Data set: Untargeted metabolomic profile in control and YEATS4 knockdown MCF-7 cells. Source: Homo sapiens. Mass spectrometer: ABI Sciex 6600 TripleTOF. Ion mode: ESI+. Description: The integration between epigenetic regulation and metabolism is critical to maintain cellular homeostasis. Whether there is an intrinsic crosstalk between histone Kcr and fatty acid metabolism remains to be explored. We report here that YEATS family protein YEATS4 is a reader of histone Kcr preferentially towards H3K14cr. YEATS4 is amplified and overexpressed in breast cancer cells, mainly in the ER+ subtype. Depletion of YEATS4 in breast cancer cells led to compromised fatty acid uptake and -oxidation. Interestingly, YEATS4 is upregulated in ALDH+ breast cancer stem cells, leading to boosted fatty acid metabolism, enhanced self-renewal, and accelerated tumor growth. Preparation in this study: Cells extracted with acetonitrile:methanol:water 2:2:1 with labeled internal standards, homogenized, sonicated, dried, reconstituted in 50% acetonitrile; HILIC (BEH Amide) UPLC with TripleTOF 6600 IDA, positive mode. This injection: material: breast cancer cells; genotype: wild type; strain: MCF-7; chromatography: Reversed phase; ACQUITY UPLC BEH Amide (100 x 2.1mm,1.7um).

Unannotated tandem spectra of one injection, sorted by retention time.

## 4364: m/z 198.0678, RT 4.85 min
(98.978 100)
(70.065 71)
(55.057 15)
(72.084 15)
(57.057 9)
(71.069 9)
(152.059 9)
(56.047 6)
(58.063 6)
(68.051 6)

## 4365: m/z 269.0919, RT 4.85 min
(154.023 100)
(136.010 77)
(70.068 53)
(269.090 21)
(152.008 20)
(56.967 11)
(72.959 10)
(172.032 9)
(106.001 7)
(251.081 7)

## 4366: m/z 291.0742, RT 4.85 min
(154.018 100)
(105.999 75)
(172.029 75)
(81.894 50)
(152.008 50)
(194.018 50)
(269.097 50)
(70.074 25)
(116.054 25)
(136.013 25)

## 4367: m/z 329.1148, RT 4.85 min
(214.046 100)
(269.090 65)
(154.020 41)
(70.069 33)
(98.978 28)
(168.041 11)
(287.103 11)
(136.011 9)
(152.005 9)
(251.093 9)

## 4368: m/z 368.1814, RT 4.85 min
(253.112 100)
(235.101 16)
(70.067 8)
(271.125 7)
(116.074 4)
(214.046 4)
(207.111 3)
(269.090 3)

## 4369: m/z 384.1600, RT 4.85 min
(269.090 100)
(154.021 10)
(287.099 6)
(253.114 4)
(116.074 4)
(70.067 3)
(251.081 3)

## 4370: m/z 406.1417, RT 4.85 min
(291.072 100)
(269.095 45)
(154.023 6)
(194.018 4)
(309.086 4)
(116.073 3)
(138.056 3)
(287.101 3)
(70.068 2)
(172.036 2)

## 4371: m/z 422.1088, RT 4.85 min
(422.107 100)
(291.075 20)
(307.048 11)
(325.058 11)
(116.074 5)
(138.058 5)
(169.989 5)
(269.095 5)
(316.052 5)
(124.873 3)

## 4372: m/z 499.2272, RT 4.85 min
(269.090 100)
(384.163 25)
(287.106 5)
(422.113 4)

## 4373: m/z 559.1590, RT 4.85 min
(384.157 100)
(559.153 59)
(269.090 55)
(287.111 6)
(422.110 6)
(444.103 6)
(160.042 4)
(195.998 4)
(462.099 4)
(53.967 2)

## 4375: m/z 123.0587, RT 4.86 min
(42.036 100)
(77.040 41)
(81.045 37)
(41.027 32)
(80.058 29)
(68.052 13)
(78.037 13)
(95.063 13)
(123.059 13)
(53.040 9)

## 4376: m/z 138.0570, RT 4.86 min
(44.941 100)
(48.009 100)
(67.030 100)
(93.061 100)
(103.876 100)
(105.850 100)
(109.058 100)
(118.999 100)
(41.943 86)
(43.032 86)

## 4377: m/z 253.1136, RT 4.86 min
(70.064 100)
(154.025 100)
(235.099 100)
(50.958 50)
(84.037 50)
(84.962 50)
(96.082 50)
(122.074 50)
(136.006 50)
(137.074 50)

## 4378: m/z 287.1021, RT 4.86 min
(70.073 100)
(154.021 100)
(65.950 50)
(96.127 50)
(98.978 50)
(110.073 50)
(116.076 50)
(133.978 50)
(147.028 50)
(151.162 50)

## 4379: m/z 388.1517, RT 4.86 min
(273.082 100)
(129.060 71)
(70.068 20)
(111.048 20)
(271.109 20)
(299.090 20)
(72.070 10)
(86.100 10)
(101.062 10)
(102.089 10)

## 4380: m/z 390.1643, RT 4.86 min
(275.090 100)
(133.087 7)
(214.053 7)
(273.075 7)
(275.913 7)
(293.102 7)
(78.872 4)
(101.062 4)
(116.082 4)
(129.053 4)

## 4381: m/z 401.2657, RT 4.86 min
(401.262 100)
(175.121 31)
(271.185 31)
(70.064 23)
(86.100 23)
(116.070 23)
(156.116 23)
(269.095 23)
(112.090 15)
(158.100 15)

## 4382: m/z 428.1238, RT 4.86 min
(253.112 100)
(160.039 52)
(198.064 16)
(368.191 11)
(116.076 8)
(138.056 8)
(313.079 8)
(70.067 5)
(235.099 5)
(271.121 5)

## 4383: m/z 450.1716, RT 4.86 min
(335.105 100)
(275.092 16)
(160.035 5)
(220.034 5)
(253.119 5)
(147.984 4)
(269.088 4)
(428.120 4)

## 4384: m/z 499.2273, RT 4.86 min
(269.095 100)
(384.155 29)
(287.099 8)
(335.105 8)
(112.991 4)
(422.113 4)
(458.180 4)
(48.982 2)
(70.068 2)
(106.083 2)

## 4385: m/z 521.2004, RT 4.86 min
(291.075 100)
(406.121 49)
(70.068 7)
(138.056 7)
(145.055 7)
(269.086 7)
(309.088 7)
(47.986 4)
(69.951 4)
(116.074 4)

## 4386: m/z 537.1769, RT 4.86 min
(422.107 100)
(282.061 21)
(416.049 7)
(147.071 4)
(214.137 4)
(269.079 4)
(281.066 4)
(291.072 4)
(300.075 4)
(307.068 4)

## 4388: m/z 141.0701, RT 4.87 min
(81.047 100)
(95.065 39)
(68.053 12)
(54.034 6)
(123.060 3)
(41.040 3)

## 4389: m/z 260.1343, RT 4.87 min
(98.976 100)
(81.049 8)
(70.068 4)
(84.047 4)
(95.059 4)
(130.053 4)
(42.061 2)
(44.053 2)
(54.034 2)
(68.059 2)

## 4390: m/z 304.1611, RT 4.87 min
(116.074 100)
(70.067 54)
(130.052 18)
(84.050 3)

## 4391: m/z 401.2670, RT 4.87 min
(116.076 100)
(70.066 36)
(401.262 33)
(86.102 18)
(130.055 14)
(175.125 11)
(271.190 11)
(60.061 7)
(156.116 7)
(269.095 7)

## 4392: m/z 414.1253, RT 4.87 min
(401.268 100)
(251.996 67)
(281.052 67)
(313.010 67)
(414.128 67)
(70.067 33)
(86.100 33)
(116.074 33)
(138.058 33)
(155.086 33)

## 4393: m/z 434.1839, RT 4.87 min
(319.111 100)
(269.098 32)
(116.079 22)
(138.056 22)
(160.035 22)
(253.117 22)
(261.105 22)
(301.108 22)
(45.035 11)
(72.082 11)

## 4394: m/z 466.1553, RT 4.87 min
(291.078 100)
(406.136 61)
(351.090 36)
(116.076 18)
(269.095 18)
(309.081 18)
(109.038 9)
(109.967 9)
(123.019 9)
(147.087 9)

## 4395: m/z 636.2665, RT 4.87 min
(521.199 100)
(406.119 65)
(291.070 33)
(424.140 33)
(521.051 33)
(136.985 16)
(138.055 16)
(160.041 16)
(351.090 16)
(432.076 16)

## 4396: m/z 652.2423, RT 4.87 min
(422.108 100)
(521.192 49)
(406.125 32)
(47.937 16)
(160.041 16)
(261.119 16)
(408.885 16)
(419.888 16)
(472.135 16)
(480.166 16)

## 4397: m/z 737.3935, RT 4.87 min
(737.395 100)
(422.102 22)
(69.881 11)
(108.931 11)
(213.003 11)
(242.295 11)
(288.948 11)
(425.041 11)
(427.159 11)
(455.168 11)

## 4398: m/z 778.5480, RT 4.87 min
(116.071 100)
(663.493 32)
(737.372 24)
(70.068 16)
(778.560 16)
(50.945 8)
(101.948 8)
(152.173 8)
(207.214 8)
(264.888 8)

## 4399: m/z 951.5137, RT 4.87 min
(951.516 100)
(116.073 18)
(47.920 9)
(60.891 9)
(127.151 9)
(219.178 9)
(233.063 9)
(297.750 9)
(329.252 9)
(359.887 9)

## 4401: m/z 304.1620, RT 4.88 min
(116.074 100)
(70.068 43)
(130.055 13)
(84.047 3)
(172.067 2)

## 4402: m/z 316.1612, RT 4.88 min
(116.073 100)
(70.064 25)
(130.056 7)
(74.063 5)
(271.158 5)
(58.066 3)
(82.897 3)
(98.979 3)
(114.056 3)
(142.098 3)

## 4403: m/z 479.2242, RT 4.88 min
(364.093 100)
(116.073 52)
(70.066 21)
(121.134 21)
(138.055 21)
(185.101 21)
(215.967 21)
(226.117 21)
(227.124 21)
(248.067 21)

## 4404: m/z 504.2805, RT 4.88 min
(504.276 100)
(116.077 10)
(184.079 10)
(422.102 10)
(151.984 7)
(175.130 7)
(215.130 7)
(245.272 7)
(273.136 7)
(291.075 7)

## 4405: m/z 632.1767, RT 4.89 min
(517.113 100)
(632.179 57)
(504.285 43)
(46.028 29)
(116.073 29)
(160.039 29)
(184.083 29)
(308.173 29)
(429.276 29)
(457.095 29)

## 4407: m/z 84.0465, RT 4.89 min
(42.035 100)
(41.042 69)
(56.056 27)
(43.057 18)
(84.047 18)
(71.005 9)
(40.034 8)
(43.989 8)
(47.902 8)
(48.974 8)

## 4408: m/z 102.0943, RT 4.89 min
(58.066 100)
(59.076 15)
(43.055 14)
(41.039 10)
(42.036 4)
(46.995 4)
(60.960 4)
(74.005 4)

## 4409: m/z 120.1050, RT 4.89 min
(102.095 100)
(58.066 83)
(59.074 58)
(43.019 14)
(60.081 11)
(74.099 7)
(103.057 6)
(61.030 3)
(44.051 3)
(77.040 3)

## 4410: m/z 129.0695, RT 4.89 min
(102.093 100)
(58.068 75)
(83.062 75)
(59.073 50)
(41.040 25)
(45.902 25)
(56.056 25)
(61.977 25)
(66.037 25)
(70.071 25)

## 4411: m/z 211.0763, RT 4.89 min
(151.057 100)
(62.943 50)
(66.037 50)
(70.066 50)
(85.999 50)
(88.965 50)
(106.001 50)
(107.077 50)
(108.048 50)
(109.083 50)

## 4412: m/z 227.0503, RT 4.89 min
(112.055 100)
(84.047 34)
(116.073 26)
(84.999 17)
(103.008 17)
(56.050 9)
(70.070 9)
(79.056 9)
(108.055 9)
(113.001 9)

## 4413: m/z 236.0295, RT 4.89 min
(154.022 100)
(105.996 60)
(136.015 60)
(56.968 40)
(131.054 40)
(46.063 20)
(60.066 20)
(72.958 20)
(79.059 20)
(84.958 20)

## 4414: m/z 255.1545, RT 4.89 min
(98.978 100)
(70.067 85)
(110.073 83)
(214.044 40)
(154.020 31)
(136.005 15)
(152.005 15)
(156.076 15)
(56.963 10)
(72.083 10)

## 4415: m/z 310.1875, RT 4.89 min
(171.071 100)
(170.067 78)
(70.066 73)
(213.133 67)
(189.086 43)
(122.076 39)
(188.080 38)
(123.075 29)
(269.095 29)
(154.022 21)

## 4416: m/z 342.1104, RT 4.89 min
(183.049 100)
(170.069 37)
(171.077 27)
(70.068 20)
(97.996 20)
(123.078 20)
(124.012 20)
(213.130 20)
(116.076 14)
(122.075 14)

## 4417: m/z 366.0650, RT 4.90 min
(116.074 100)
(70.068 39)
(110.070 4)
(117.077 4)
(182.117 4)
(183.051 4)

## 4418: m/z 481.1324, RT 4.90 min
(116.074 100)
(70.067 12)

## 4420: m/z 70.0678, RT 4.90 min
(70.068 100)
(68.050 10)
(41.042 7)
(43.054 6)
(42.033 2)
(44.056 2)
(53.042 2)
(51.024 1)
(54.034 1)
(48.968 1)

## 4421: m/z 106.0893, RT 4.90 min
(42.035 100)
(70.066 95)
(45.034 89)
(44.051 55)
(77.042 22)
(88.079 22)
(41.039 15)
(53.030 7)
(55.042 7)
(57.073 7)

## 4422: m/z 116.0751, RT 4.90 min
(70.068 100)
(43.055 2)

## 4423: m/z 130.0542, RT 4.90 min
(70.068 100)

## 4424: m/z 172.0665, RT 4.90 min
(84.048 100)
(56.051 40)
(141.043 40)
(63.976 20)
(65.036 20)
(68.053 20)
(70.067 20)
(82.062 20)
(83.064 20)
(112.984 20)

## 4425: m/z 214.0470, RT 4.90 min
(98.978 100)
(70.067 36)
(56.965 12)
(71.953 12)
(105.996 10)
(54.984 7)
(136.010 7)
(154.020 7)
(84.048 5)
(152.005 5)

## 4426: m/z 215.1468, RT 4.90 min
(72.082 100)
(98.978 36)
(215.146 28)
(70.067 25)
(98.064 14)
(100.078 14)
(154.940 14)
(112.082 10)
(116.077 10)
(58.064 7)

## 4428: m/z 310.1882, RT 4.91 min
(70.066 100)
(170.067 93)
(171.071 86)
(188.078 65)
(122.073 62)
(189.084 59)
(213.133 45)
(123.077 36)
(154.022 33)
(269.091 26)

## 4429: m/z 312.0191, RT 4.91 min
(271.105 100)
(154.022 72)
(122.075 43)
(171.077 40)
(70.069 31)
(172.065 31)
(173.068 31)
(123.078 23)
(156.037 23)
(213.133 23)

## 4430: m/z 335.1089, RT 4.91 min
(220.038 100)
(159.098 75)
(154.018 50)
(172.049 50)
(176.046 50)
(275.095 50)
(283.110 50)
(74.029 25)
(81.998 25)
(104.852 25)

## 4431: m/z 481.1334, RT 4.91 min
(116.074 100)
(70.066 7)

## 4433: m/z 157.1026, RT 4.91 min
(70.068 100)
(42.035 7)
(116.074 5)
(98.979 3)

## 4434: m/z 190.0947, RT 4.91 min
(70.065 100)
(85.052 52)
(172.069 52)
(130.050 39)
(98.982 26)
(131.060 26)
(141.048 26)
(63.966 13)
(76.982 13)
(84.053 13)

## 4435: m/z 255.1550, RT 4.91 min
(98.976 100)
(70.067 56)
(110.073 51)
(214.050 27)
(136.011 16)
(154.025 16)
(172.036 16)
(84.049 11)
(152.012 11)
(156.083 11)

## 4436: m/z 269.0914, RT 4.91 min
(110.074 100)
(136.011 30)
(154.021 30)
(70.068 23)
(86.062 23)
(56.967 15)
(98.979 15)
(158.811 15)
(172.032 15)
(214.048 15)

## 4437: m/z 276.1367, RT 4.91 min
(98.977 100)
(93.070 75)
(70.067 50)
(73.018 50)
(86.009 50)
(91.058 50)
(105.003 50)
(109.105 50)
(128.021 50)
(132.014 50)

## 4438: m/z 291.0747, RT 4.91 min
(80.050 100)
(70.064 67)
(71.070 67)
(116.077 67)
(117.080 67)
(44.003 33)
(50.989 33)
(57.002 33)
(57.944 33)
(69.049 33)

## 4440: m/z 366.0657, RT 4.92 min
(116.073 100)
(70.065 61)
(184.075 13)
(86.099 4)
(104.108 4)

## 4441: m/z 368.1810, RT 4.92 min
(253.114 100)
(116.077 63)
(59.051 31)
(70.069 31)
(72.083 31)
(118.090 31)
(235.103 31)
(68.911 16)
(80.073 16)
(86.100 16)

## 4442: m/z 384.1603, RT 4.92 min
(269.090 100)
(154.021 22)
(70.065 13)
(116.076 13)
(72.080 9)
(83.062 9)
(226.055 9)
(253.114 9)
(287.108 9)
(46.004 4)

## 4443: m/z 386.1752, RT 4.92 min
(269.092 100)
(271.111 44)
(126.959 29)
(289.109 29)
(42.019 15)
(101.968 15)
(116.080 15)
(118.061 15)
(145.153 15)
(150.153 15)

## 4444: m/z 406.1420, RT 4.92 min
(291.070 100)
(70.068 27)
(311.946 27)
(91.026 14)
(106.018 14)
(115.137 14)
(116.077 14)
(158.990 14)
(180.121 14)
(205.871 14)

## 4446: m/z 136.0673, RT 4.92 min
(119.039 100)
(91.057 68)
(136.067 27)
(65.041 22)
(92.026 22)
(94.046 16)
(107.055 16)
(109.017 16)
(67.032 11)
(74.996 11)

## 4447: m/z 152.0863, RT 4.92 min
(63.006 100)
(56.052 30)
(107.075 30)
(134.065 30)
(77.041 22)
(106.069 22)
(62.014 15)
(65.039 15)
(74.030 15)
(46.024 8)

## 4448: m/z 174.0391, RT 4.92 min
(101.019 100)
(46.065 25)
(71.061 24)
(70.067 24)
(87.045 18)
(43.019 9)
(88.087 9)
(128.032 9)
(45.034 6)
(69.033 6)

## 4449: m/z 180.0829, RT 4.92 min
(56.965 100)
(45.035 33)
(57.069 33)
(97.993 33)
(108.078 33)
(134.102 33)
(43.040 17)
(81.881 17)
(86.992 17)
(93.040 17)

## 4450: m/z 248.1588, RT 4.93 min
(85.030 100)
(103.041 34)
(208.009 20)
(59.053 14)
(116.074 14)
(146.924 14)
(53.918 7)
(56.968 7)
(64.042 7)
(71.938 7)

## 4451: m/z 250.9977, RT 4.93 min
(223.989 100)
(196.973 53)
(85.029 21)
(118.068 21)
(136.069 21)
(46.054 11)
(55.956 11)
(59.054 11)
(85.876 11)
(94.058 11)

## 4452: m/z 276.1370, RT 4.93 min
(98.982 100)
(109.106 100)
(132.014 100)
(151.064 100)
(212.122 100)
(56.051 50)
(60.047 50)
(69.068 50)
(75.104 50)
(76.024 50)

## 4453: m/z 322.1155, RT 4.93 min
(86.100 100)
(104.111 100)
(146.987 67)
(175.122 67)
(263.048 67)
(285.090 67)
(305.196 67)
(71.074 33)
(79.048 33)
(96.085 33)

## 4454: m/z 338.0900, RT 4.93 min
(104.111 100)
(86.097 67)
(101.060 67)
(220.032 67)
(279.010 67)
(55.059 33)
(69.048 33)
(70.060 33)
(82.987 33)
(87.030 33)

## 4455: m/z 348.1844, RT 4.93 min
(136.065 100)
(146.067 43)
(70.068 32)
(175.124 32)
(307.107 32)
(56.052 22)
(98.991 22)
(104.062 22)
(109.102 22)
(114.959 22)

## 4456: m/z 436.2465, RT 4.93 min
(126.058 100)
(204.094 89)
(186.081 53)
(138.056 36)
(144.063 36)
(233.170 36)
(330.130 36)
(366.677 36)
(61.941 18)
(62.984 18)

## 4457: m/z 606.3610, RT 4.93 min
(606.358 100)
(113.976 8)
(583.594 8)
(72.986 4)
(81.068 4)
(88.978 4)
(91.929 4)
(120.076 4)
(169.178 4)
(177.090 4)

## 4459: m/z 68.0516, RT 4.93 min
(41.040 100)
(68.053 100)
(42.036 33)
(44.316 33)
(46.106 33)
(46.458 33)
(56.002 33)
(66.334 33)
(45.054 29)
(46.942 29)

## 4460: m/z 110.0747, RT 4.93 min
(83.062 100)
(56.051 50)
(93.049 50)
(41.060 43)
(42.034 43)
(42.958 43)
(45.921 43)
(48.045 43)
(48.972 43)
(49.939 43)

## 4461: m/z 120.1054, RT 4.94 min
(102.094 100)
(58.067 85)
(59.074 53)
(43.019 15)
(60.084 10)
(77.041 5)
(74.097 5)
(103.058 5)
(44.050 3)
(61.029 3)

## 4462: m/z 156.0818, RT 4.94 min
(110.074 100)
(83.060 76)
(58.066 49)
(102.096 46)
(93.046 29)
(56.052 22)
(56.965 22)
(82.054 22)
(59.076 15)
(60.054 15)

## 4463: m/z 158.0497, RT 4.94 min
(71.071 100)
(70.067 44)
(72.083 44)
(56.051 33)
(84.048 33)
(41.041 22)
(71.952 22)
(43.021 11)
(46.031 11)
(57.062 11)

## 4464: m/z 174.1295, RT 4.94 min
(101.019 100)
(70.065 30)
(87.047 19)
(46.065 15)
(71.063 9)
(128.033 9)
(43.019 6)
(58.997 6)
(74.006 6)
(45.034 3)

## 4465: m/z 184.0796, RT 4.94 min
(110.074 100)
(82.999 38)
(125.003 33)
(111.007 28)
(98.986 25)
(86.099 21)
(93.047 11)
(101.012 9)
(95.062 7)
(45.035 4)

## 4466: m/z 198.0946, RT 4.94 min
(110.073 100)
(98.977 20)
(83.063 8)
(93.046 6)
(156.085 5)
(95.062 5)
(70.069 2)

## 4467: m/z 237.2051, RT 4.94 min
(125.074 100)
(110.074 48)
(146.064 21)
(70.065 14)
(102.097 14)
(108.048 14)
(120.109 14)
(237.209 14)
(56.029 7)
(58.052 7)

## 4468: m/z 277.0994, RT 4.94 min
(98.979 100)
(40.058 33)
(86.052 33)
(90.107 33)
(116.051 33)
(139.060 33)
(144.141 33)
(145.150 33)
(146.055 33)
(154.020 33)

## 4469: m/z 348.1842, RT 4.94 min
(136.065 100)
(175.126 66)
(158.094 46)
(348.188 46)
(116.074 35)
(146.072 35)
(60.058 23)
(70.067 23)
(104.056 23)
(112.089 23)

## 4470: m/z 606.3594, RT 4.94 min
(606.365 100)
(46.070 5)
(70.068 5)
(145.129 5)
(149.067 5)
(157.965 5)
(166.179 5)
(178.822 5)
(187.179 5)
(224.789 5)

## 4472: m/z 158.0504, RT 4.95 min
(70.065 100)
(71.072 100)
(72.083 75)
(41.041 50)
(58.068 50)
(84.048 50)
(49.054 25)
(56.052 25)
(56.969 25)
(81.013 25)

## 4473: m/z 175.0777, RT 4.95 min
(84.047 100)
(70.067 62)
(60.057 7)
(41.040 7)
(56.050 7)
(116.077 4)
(112.081 3)
(72.083 2)
(130.101 2)

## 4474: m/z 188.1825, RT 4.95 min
(170.067 100)
(139.050 62)
(72.083 33)
(100.080 33)
(140.053 26)
(152.059 26)
(84.049 20)
(99.026 20)
(114.095 20)
(58.071 13)

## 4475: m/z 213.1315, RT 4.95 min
(70.067 100)
(116.068 3)
(130.040 2)

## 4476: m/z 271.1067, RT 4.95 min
(134.060 100)
(70.068 75)
(152.078 75)
(123.058 50)
(150.065 50)
(154.023 50)
(156.041 50)
(170.056 50)
(176.100 50)
(98.979 25)

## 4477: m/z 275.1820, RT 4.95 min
(203.153 100)
(46.064 52)
(70.065 52)
(74.028 34)
(96.045 34)
(98.977 34)
(116.074 34)
(118.084 34)
(142.095 34)
(188.105 34)

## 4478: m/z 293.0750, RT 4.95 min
(176.880 100)
(69.893 50)
(72.090 50)
(76.926 50)
(82.962 50)
(118.089 50)
(119.085 50)
(149.032 50)
(170.084 50)
(188.948 50)

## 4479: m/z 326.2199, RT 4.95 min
(70.069 100)
(213.134 50)
(57.069 25)
(59.925 25)
(73.930 25)
(85.038 25)
(86.096 25)
(108.011 25)
(116.080 25)
(125.069 25)

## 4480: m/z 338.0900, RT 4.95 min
(104.108 100)
(86.097 67)
(92.916 33)
(94.926 33)
(116.070 33)
(128.065 33)
(129.143 33)
(162.004 33)
(173.192 33)
(213.124 33)

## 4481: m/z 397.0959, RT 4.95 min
(213.132 100)
(64.988 50)
(70.070 50)
(89.043 50)
(100.056 50)
(116.071 50)
(119.081 50)
(132.104 50)
(157.101 50)
(176.886 50)

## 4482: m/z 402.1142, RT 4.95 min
(101.073 100)
(45.018 50)
(84.079 50)
(120.001 50)
(176.886 50)
(203.139 50)
(273.274 50)
(281.181 50)
(285.090 50)
(295.165 50)

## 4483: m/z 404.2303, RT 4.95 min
(86.096 100)
(143.123 50)
(171.117 50)
(186.100 50)
(206.034 50)
(271.185 50)
(59.960 25)
(84.087 25)
(94.934 25)
(117.861 25)

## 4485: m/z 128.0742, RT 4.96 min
(82.071 100)
(55.055 67)
(86.062 67)
(57.069 33)
(70.048 33)
(40.906 29)
(46.976 29)
(50.997 29)
(53.943 29)
(58.998 29)

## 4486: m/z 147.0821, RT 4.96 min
(44.050 100)
(64.931 23)
(84.085 16)
(86.061 16)
(91.054 13)
(101.074 10)
(55.022 6)
(56.052 6)
(58.031 6)
(72.047 6)

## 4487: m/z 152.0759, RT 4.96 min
(63.009 100)
(56.052 80)
(107.077 80)
(65.039 60)
(61.010 40)
(79.055 40)
(81.059 40)
(134.061 40)
(53.037 20)
(74.002 20)

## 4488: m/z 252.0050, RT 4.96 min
(101.069 100)
(138.097 100)
(179.087 100)
(52.063 50)
(57.965 50)
(59.050 50)
(64.955 50)
(73.929 50)
(87.038 50)
(98.064 50)

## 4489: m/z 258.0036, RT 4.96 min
(98.977 100)
(104.112 24)
(155.031 24)
(184.085 24)
(40.043 12)
(70.062 12)
(71.071 12)
(72.079 12)
(81.020 12)
(85.024 12)

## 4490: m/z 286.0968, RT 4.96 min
(223.083 100)
(149.078 67)
(150.060 67)
(152.067 67)
(240.105 67)
(57.071 33)
(70.067 33)
(73.007 33)
(99.081 33)
(100.072 33)

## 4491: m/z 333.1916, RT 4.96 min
(86.099 100)
(116.066 10)
(155.117 10)
(160.881 10)
(176.888 10)
(185.141 10)
(246.980 10)
(255.002 10)
(264.302 10)
(267.731 10)

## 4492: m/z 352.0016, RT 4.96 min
(193.998 100)
(83.114 50)
(86.913 50)
(124.026 50)
(136.932 50)
(144.000 50)
(146.070 50)
(211.014 50)
(254.025 50)
(268.127 50)

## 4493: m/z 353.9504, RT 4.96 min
(285.914 100)
(275.122 67)
(340.923 67)
(59.049 33)
(74.027 33)
(102.992 33)
(116.068 33)
(128.110 33)
(176.880 33)
(191.054 33)
